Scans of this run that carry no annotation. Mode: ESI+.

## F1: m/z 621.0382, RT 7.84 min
239.239|239 / 264.271|222 / 313.274|7456 / 324.906|219 / 342.916|272 / 427.014|1097 / 445.022|1484 / 551.504|10000 / 569.519|405 / 586.542|1702 / 603.031|1298 / 621.039|2454

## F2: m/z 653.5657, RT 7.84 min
239.240|546 / 269.006|566 / 313.275|3645 / 341.307|787 / 342.919|1099 / 360.928|682 / 427.014|1836 / 445.022|4324 / 518.927|239 / 551.502|7627 / 586.541|1094 / 603.026|3662 / 621.043|6318 / 653.570|10000

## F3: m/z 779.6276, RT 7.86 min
59.064|388 / 339.290|1847 / 387.291|329 / 621.035|260 / 627.538|449 / 645.546|280 / 651.535|262 / 653.573|560 / 662.574|549 / 662.609|591 / 669.540|276 / 686.576|1777 / 744.630|393 / 779.628|10000

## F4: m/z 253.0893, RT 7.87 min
59.064|4133 / 88.938|201 / 116.969|3938 / 134.979|309 / 152.990|258 / 195.037|10000 / 253.090|600

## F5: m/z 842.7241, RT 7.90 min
184.073|3070 / 217.019|879 / 264.270|823 / 265.274|421 / 613.612|513 / 617.176|1359 / 617.511|3038 / 631.623|1396 / 784.580|401 / 784.617|519 / 793.672|3566 / 811.214|786 / 811.531|540 / 811.610|10000

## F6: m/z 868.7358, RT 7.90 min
184.074|1763 / 617.177|388 / 617.512|842 / 631.622|352 / 643.605|247 / 752.592|263 / 766.652|230 / 784.598|315 / 792.671|231 / 793.676|1192 / 810.602|1255 / 811.218|275 / 811.606|4092 / 842.664|10000

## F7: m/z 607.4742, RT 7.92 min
239.237|224 / 264.269|261 / 265.271|230 / 313.274|3335 / 339.290|3015 / 577.519|10000 / 595.530|2063 / 607.471|790

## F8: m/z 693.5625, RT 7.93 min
295.193|175 / 321.210|882 / 339.220|339 / 377.236|255 / 617.511|5122 / 627.532|283 / 633.475|1632 / 693.559|10000

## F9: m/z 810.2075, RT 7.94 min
184.074|3752 / 616.176|9497 / 751.523|197 / 801.685|4434 / 810.206|10000

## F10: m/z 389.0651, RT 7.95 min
116.969|1438 / 134.979|247 / 152.989|248 / 195.037|10000 / 329.008|233 / 339.291|1650 / 371.055|2527 / 389.066|767

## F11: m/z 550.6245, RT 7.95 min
195.036|10000 / 371.056|1488 / 389.063|403 / 550.629|5610

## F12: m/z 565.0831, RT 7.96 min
195.036|2952 / 268.949|214 / 310.997|418 / 329.008|1149 / 353.044|223 / 371.055|10000 / 550.630|3384 / 565.081|726

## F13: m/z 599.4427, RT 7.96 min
195.036|1843 / 231.097|540 / 264.270|2717 / 310.997|462 / 329.007|2361 / 369.350|1626 / 371.055|10000 / 550.632|2786 / 565.096|838 / 576.572|5210 / 594.483|433 / 594.506|615 / 594.575|1499 / 599.443|2961

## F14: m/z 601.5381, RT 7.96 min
195.037|628 / 231.097|414 / 264.268|1133 / 313.278|378 / 329.012|442 / 339.289|532 / 371.054|3916 / 550.626|1207 / 576.576|1748 / 594.522|383 / 599.437|2646 / 599.510|656 / 599.563|413 / 601.539|10000

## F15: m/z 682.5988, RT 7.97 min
88.077|581 / 369.354|672 / 371.062|775 / 498.150|793 / 599.441|1189 / 601.541|5488 / 607.457|563 / 633.179|574 / 633.484|10000 / 667.471|894 / 667.528|9707 / 667.600|1493 / 667.630|1666 / 682.592|1293

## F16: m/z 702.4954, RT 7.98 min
321.214|217 / 339.220|242 / 340.227|219 / 579.537|6992 / 601.546|381 / 617.516|988 / 633.486|1085 / 634.481|723 / 667.528|1007 / 694.563|10000 / 694.624|564 / 702.491|822

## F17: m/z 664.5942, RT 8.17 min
195.036|567 / 310.996|230 / 329.006|350 / 337.272|295 / 339.290|1333 / 365.307|489 / 367.321|332 / 371.055|2006 / 565.520|10000 / 629.551|1379 / 647.549|541 / 664.590|2749

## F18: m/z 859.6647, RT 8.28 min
654.615|3088 / 756.563|220 / 778.608|4980 / 837.684|10000

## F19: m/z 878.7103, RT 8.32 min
184.073|1089 / 819.594|57 / 834.682|1715 / 875.921|84 / 878.701|10000

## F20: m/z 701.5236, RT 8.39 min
313.205|721 / 341.240|859 / 342.240|936 / 581.545|796 / 619.528|10000 / 620.535|952 / 635.501|2686 / 636.491|3845 / 636.631|2267 / 641.509|597 / 654.642|4297 / 696.516|9351 / 696.647|1818 / 701.525|5327

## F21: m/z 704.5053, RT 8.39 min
341.237|235 / 581.541|301 / 619.528|10000 / 620.532|277 / 622.537|202 / 635.501|679 / 636.500|719 / 636.633|629 / 641.508|487 / 654.640|1327 / 696.517|2444 / 696.643|739 / 701.530|2573 / 704.504|3569

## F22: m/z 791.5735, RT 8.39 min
184.074|731 / 195.036|10000 / 619.529|8369 / 635.500|383 / 636.493|622 / 636.632|475 / 654.645|695 / 696.514|1240 / 696.655|375 / 701.530|1606 / 704.506|2108 / 704.569|1519 / 704.639|217 / 791.578|1091

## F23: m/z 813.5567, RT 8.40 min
184.074|3847 / 217.018|8114 / 264.269|771 / 614.619|305 / 618.182|406 / 619.528|10000 / 632.636|1309 / 633.636|464 / 671.634|2608 / 672.640|1214 / 791.636|596 / 794.684|4170 / 795.689|1594 / 813.560|9975

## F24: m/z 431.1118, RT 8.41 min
116.968|583 / 195.037|7979 / 237.084|10000 / 268.950|220 / 310.999|336 / 329.009|759 / 339.294|232 / 353.044|226 / 371.055|3101 / 431.114|509

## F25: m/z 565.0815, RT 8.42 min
195.037|3445 / 237.084|1224 / 268.951|262 / 310.998|437 / 329.009|1294 / 353.044|255 / 371.055|10000 / 565.083|585

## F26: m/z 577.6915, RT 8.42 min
195.036|4497 / 237.085|236 / 268.951|467 / 310.996|861 / 329.009|1986 / 353.044|358 / 371.055|10000 / 565.081|545

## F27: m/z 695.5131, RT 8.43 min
295.195|530 / 313.203|436 / 323.227|847 / 341.236|554 / 580.538|1536 / 635.492|2776 / 670.611|10000 / 679.493|280 / 679.539|750 / 695.515|8154

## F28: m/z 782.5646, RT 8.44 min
184.074|1899 / 295.196|210 / 313.206|564 / 323.229|342 / 341.238|896 / 580.538|1186 / 635.491|2463 / 641.589|120 / 670.611|4094 / 679.544|271 / 695.514|5952 / 723.497|165 / 782.570|10000

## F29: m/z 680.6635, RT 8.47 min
59.064|324 / 252.268|564 / 264.270|6016 / 282.279|1047 / 407.316|540 / 575.505|236 / 600.600|292 / 612.608|1354 / 630.618|10000 / 644.600|235 / 645.542|7969 / 648.558|1603 / 648.628|1399 / 680.664|1240

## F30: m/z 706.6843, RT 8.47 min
59.063|2092 / 264.269|2006 / 383.313|362 / 575.501|349 / 612.607|713 / 621.535|867 / 630.619|7480 / 645.541|4885 / 648.550|1339 / 648.628|1224 / 680.542|756 / 680.585|673 / 680.663|1364 / 706.679|10000

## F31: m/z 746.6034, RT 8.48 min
184.073|453 / 282.280|1381 / 369.353|3430 / 619.526|403 / 630.617|1271 / 645.541|922 / 679.535|468 / 698.498|643 / 706.567|663 / 706.682|3521 / 739.386|591 / 739.567|2817 / 739.633|10000 / 746.606|7817

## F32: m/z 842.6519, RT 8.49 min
184.074|2593 / 195.037|3663 / 282.279|1657 / 369.353|4404 / 630.614|1083 / 642.510|609 / 645.546|647 / 706.568|611 / 706.682|2439 / 739.566|1322 / 739.633|6936 / 746.407|585 / 746.530|2530 / 746.604|10000

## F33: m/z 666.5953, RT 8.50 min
339.290|1599 / 341.306|1399 / 367.321|416 / 605.551|10000 / 631.563|690 / 640.588|396 / 666.600|492

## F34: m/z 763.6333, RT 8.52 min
59.064|624 / 184.074|343 / 359.219|120 / 599.447|165 / 645.546|162 / 727.564|3494 / 743.539|2622 / 763.633|10000

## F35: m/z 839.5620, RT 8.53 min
184.074|328 / 217.018|4299 / 645.542|10000 / 698.654|919 / 727.564|1104 / 743.549|860 / 763.210|1622 / 763.627|9409 / 780.620|270 / 839.571|6509

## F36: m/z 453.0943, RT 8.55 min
217.018|3179 / 259.065|10000 / 369.351|5659 / 453.093|2273

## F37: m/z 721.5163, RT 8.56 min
259.067|384 / 321.209|971 / 339.219|416 / 339.291|854 / 341.235|367 / 341.306|1848 / 377.236|355 / 451.219|579 / 580.538|803 / 605.546|10000 / 623.558|1764 / 661.507|1992 / 679.163|375 / 721.524|5405

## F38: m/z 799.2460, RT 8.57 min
217.018|5386 / 393.035|307 / 411.047|10000 / 587.053|1333 / 605.074|3779 / 605.549|324 / 661.506|316 / 721.479|1046 / 721.526|779 / 721.590|847 / 781.083|628 / 799.245|2131

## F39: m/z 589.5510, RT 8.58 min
57.074|108 / 71.089|95 / 85.103|54 / 195.041|65 / 201.045|1038 / 219.056|850 / 263.237|60 / 309.316|76 / 395.072|2637 / 589.556|10000

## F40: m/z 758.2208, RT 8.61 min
184.074|1351 / 281.052|315 / 299.063|541 / 327.290|304 / 328.295|330 / 341.307|339 / 342.309|427 / 355.071|298 / 359.029|282 / 429.091|430 / 503.109|687 / 594.555|10000 / 629.564|1693 / 758.221|5620

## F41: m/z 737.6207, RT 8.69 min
59.064|566 / 369.347|282 / 384.373|255 / 579.538|314 / 650.643|839 / 658.611|1109 / 668.657|1676 / 690.635|10000 / 702.584|262 / 737.618|6504

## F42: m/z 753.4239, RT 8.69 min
379.395|614 / 383.366|228 / 385.232|538 / 579.534|492 / 650.645|447 / 658.604|447 / 668.651|506 / 690.637|4020 / 702.571|415 / 720.592|277 / 737.448|419 / 737.513|405 / 737.618|9600 / 753.429|10000

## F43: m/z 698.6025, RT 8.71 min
264.268|234 / 369.352|6899 / 370.358|365 / 521.141|291 / 579.534|10000 / 618.183|345 / 618.617|1876 / 638.155|552 / 645.564|280 / 656.168|1150 / 663.569|495 / 694.540|1415 / 694.682|1433 / 698.613|2192

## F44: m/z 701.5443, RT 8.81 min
333.205|462 / 341.306|251 / 369.353|835 / 581.539|1151 / 607.563|434 / 607.585|225 / 663.533|10000 / 696.553|322 / 701.550|4036

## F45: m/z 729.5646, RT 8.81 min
197.082|359 / 333.208|372 / 369.350|310 / 581.542|472 / 607.567|481 / 608.568|416 / 647.559|10000 / 663.535|3713 / 666.609|205 / 669.537|631 / 701.501|312 / 701.550|3845 / 701.640|308 / 729.569|8359

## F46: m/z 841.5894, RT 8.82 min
217.018|3965 / 647.559|10000 / 663.532|782 / 669.543|288 / 700.669|240 / 701.546|609 / 729.572|3499 / 841.588|4326

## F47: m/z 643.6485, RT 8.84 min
267.269|430 / 268.272|359 / 341.305|4666 / 342.309|4941 / 606.651|574 / 607.567|1576 / 608.569|10000 / 609.610|2167 / 609.818|360 / 609.998|781 / 610.193|532 / 610.374|239 / 626.582|658 / 631.585|260

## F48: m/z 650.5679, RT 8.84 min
252.269|401 / 264.269|4309 / 282.280|689 / 341.306|1483 / 342.309|1593 / 602.626|312 / 608.570|5391 / 614.624|1160 / 632.634|10000 / 650.569|8726

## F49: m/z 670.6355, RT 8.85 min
252.269|895 / 264.269|9053 / 282.279|1306 / 313.272|285 / 341.309|360 / 368.389|268 / 602.627|277 / 608.571|491 / 614.623|1050 / 632.636|8091 / 649.568|460 / 650.569|10000 / 650.647|529 / 670.635|1274

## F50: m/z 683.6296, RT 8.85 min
59.064|5000 / 264.269|4075 / 282.279|857 / 313.277|758 / 341.306|902 / 608.563|471 / 614.624|1333 / 632.636|7329 / 649.567|435 / 650.568|10000 / 650.639|567 / 665.664|951 / 670.634|3435 / 683.625|5996

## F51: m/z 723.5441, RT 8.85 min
264.270|221 / 323.226|1666 / 341.237|1066 / 379.252|289 / 397.263|194 / 632.632|807 / 650.567|1050 / 663.523|3391 / 665.663|242 / 670.632|356 / 683.623|952 / 683.670|513 / 706.500|154 / 723.545|10000

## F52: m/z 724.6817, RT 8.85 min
100.113|1805 / 323.227|5159 / 324.229|1237 / 341.236|7544 / 342.240|835 / 359.246|503 / 379.253|1230 / 397.264|672 / 632.635|808 / 650.569|1158 / 663.522|10000 / 664.527|5733 / 683.643|1473 / 724.684|4872

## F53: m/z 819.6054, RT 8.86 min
184.074|1843 / 195.036|4954 / 616.177|1920 / 724.547|259 / 758.572|1078 / 810.204|978 / 810.604|10000 / 819.610|758

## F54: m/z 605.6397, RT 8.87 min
171.080|466 / 217.019|8397 / 293.213|3662 / 340.165|2629 / 340.223|1314 / 340.292|10000 / 341.298|5267 / 411.049|6345

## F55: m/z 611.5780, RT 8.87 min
608.570|10000 / 609.571|1743 / 611.579|3235

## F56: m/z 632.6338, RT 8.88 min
252.269|333 / 264.270|3596 / 282.280|557 / 368.390|96 / 602.622|224 / 608.571|1190 / 609.576|189 / 611.579|829 / 614.623|845 / 630.630|83 / 632.630|10000

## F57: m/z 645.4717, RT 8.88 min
264.269|1538 / 282.281|225 / 341.307|260 / 342.309|752 / 343.313|766 / 344.315|337 / 608.568|681 / 609.573|1382 / 610.576|10000 / 614.624|298 / 632.570|220 / 632.632|2820

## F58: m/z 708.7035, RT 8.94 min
291.114|405 / 347.178|674 / 385.230|224 / 441.291|1220 / 591.399|459 / 647.458|8447 / 647.559|10000 / 648.565|249 / 708.700|864

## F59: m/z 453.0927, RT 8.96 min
217.018|3301 / 259.065|10000 / 453.094|2332

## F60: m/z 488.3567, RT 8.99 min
165.090|860 / 195.036|5742 / 233.190|742 / 237.083|10000 / 277.217|893 / 279.094|643 / 359.206|2737 / 428.019|1138 / 430.383|951 / 446.026|2101 / 471.333|6079 / 473.159|1993 / 473.267|987 / 488.358|9531

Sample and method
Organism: Mus musculus
Sample: material: plasma; time: 10.1 months of age; method: QTOF positive mode; treatment: Mediterranean diet (maternal)
Project: Metabolomics Workbench ST000779 - GNPS - Lipidomics pilot project for mice exposure to bisphenol A and high fat diets
Repository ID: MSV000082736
